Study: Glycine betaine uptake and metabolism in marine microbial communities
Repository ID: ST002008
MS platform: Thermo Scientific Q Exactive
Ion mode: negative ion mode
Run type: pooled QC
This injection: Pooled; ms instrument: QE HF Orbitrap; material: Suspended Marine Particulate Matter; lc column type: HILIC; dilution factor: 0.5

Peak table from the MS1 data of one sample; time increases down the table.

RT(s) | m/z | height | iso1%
228 | 60.9570 | 2.8e5 | -
230 | 72.0079 | 1.2e5 | -
231 | 130.0400 | 5.6e5 | -
231 | 131.0353 | 5.0e5 | -
231 | 157.0511 | 4.0e5 | -
231 | 198.0781 | 3.2e5 | -
231 | 149.0460 | 1.8e5 | -
231 | 60.9745 | 1.7e5 | -
232 | 134.8937 | 1.3e5 | -
233 | 325.1845 | 1.3e5 | -
235 | 60.8695 | 6.1e5 | -
236 | 60.9566 | 3.2e5 | -
237 | 111.0553 | 3.2e5 | -
237 | 96.0556 | 1.7e5 | -
237 | 162.0777 | 1.3e5 | -
237 | 161.0459 | 1.0e5 | -
238 | 63.9913 | 2.5e5 | -
239 | 120.0556 | 6.8e5 | -
239 | 121.0509 | 5.7e5 | -
239 | 171.0668 | 5.1e5 | -
239 | 186.0779 | 3.4e5 | -
239 | 61.9912 | 2.7e5 | -
239 | 144.0557 | 2.1e5 | -
239 | 177.0774 | 1.7e5 | -
239 | 87.0076 | 1.5e5 | -
239 | 96.9762 | 1.4e5 | -
239 | 108.0556 | 1.2e5 | -
241 | 248.8937 | 2.2e5 | -
243 | 161.9128 | 1.8e5 | -
244 | 60.9474 | 4.0e5 | -
245 | 115.0390 | 2.8e5 | -
246 | 105.0447 | 6.8e5 | -
246 | 133.0510 | 6.2e5 | -
246 | 118.0400 | 6.2e5 | -
246 | 163.0616 | 5.7e5 | -
246 | 136.0505 | 5.4e5 | -
246 | 123.0553 | 5.0e5 | -
246 | 159.0667 | 4.5e5 | -
246 | 148.0507 | 4.4e5 | -
246 | 68.0130 | 4.0e5 | -
246 | 150.0664 | 3.9e5 | -
246 | 124.0505 | 3.8e5 | -
246 | 175.0618 | 3.6e5 | -
246 | 95.0239 | 3.2e5 | -
246 | 189.0775 | 2.8e5 | -
246 | 110.0348 | 2.6e5 | -
246 | 99.0188 | 2.6e5 | -
246 | 173.0824 | 2.5e5 | -
246 | 141.0005 | 9.9e4 | -
247 | 60.9786 | 3.0e5 | -
247 | 92.0494 | 1.4e5 | -
247 | 239.1400 | 1.3e5 | -
248 | 214.0805 | 2.2e5 | -
249 | 336.3276 | 1.3e5 | -
250 | 325.1847 | 1.4e5 | -
250 | 128.0342 | 1.1e5 | -
251 | 227.8587 | 2.3e5 | -
252 | 80.0105 | 1.5e5 | -
253 | 72.0079 | 1.5e5 | -
254 | 65.0133 | 5.3e5 | -
254 | 68.0130 | 4.5e5 | -
254 | 110.0348 | 2.8e5 | -
254 | 138.0187 | 1.5e5 | -
254 | 72.9919 | 1.5e5 | -
254 | 74.0235 | 1.5e5 | -
254 | 122.0349 | 1.4e5 | -
254 | 138.0663 | 1.4e5 | -
256 | 76.9688 | 3.7e5 | -
257 | 60.8694 | 6.3e5 | -
257 | 99.0188 | 1.4e5 | -
258 | 102.0549 | 1.6e5 | -
258 | 60.9744 | 1.5e5 | -
259 | 213.0731 | 1.5e5 | -
259 | 96.9686 | 1.3e5 | -
262 | 171.0668 | 3.8e5 | -
262 | 61.9983 | 2.0e5 | -
262 | 89.0232 | 1.1e5 | -
263 | 96.9763 | 1.1e5 | -
264 | 71.0126 | 5.9e5 | -
264 | 128.0343 | 1.2e5 | -
264 | 167.0569 | 1.0e5 | -
265 | 73.0283 | 4.0e5 | -
265 | 61.0273 | 2.8e5 | -
265 | 227.2015 | 1.6e5 | -
265 | 72.0079 | 1.3e5 | -
266 | 115.0255 | 6.7e5 | -
266 | 162.9593 | 1.8e5 | -
266 | 178.0805 | 1.5e5 | -
267 | 91.0290 | 6.0e5 | -
267 | 132.0557 | 6.0e5 | -
267 | 120.0556 | 4.3e5 | -
267 | 123.0553 | 3.1e5 | -
267 | 148.0507 | 2.7e5 | -
268 | 82.0398 | 6.2e5 | -
268 | 82.0286 | 4.4e5 | -
268 | 92.0242 | 3.9e5 | -
268 | 68.0130 | 3.8e5 | -
268 | 99.0188 | 1.8e5 | -
268 | 100.0393 | 1.5e5 | -
268 | 123.9010 | 1.4e5 | -
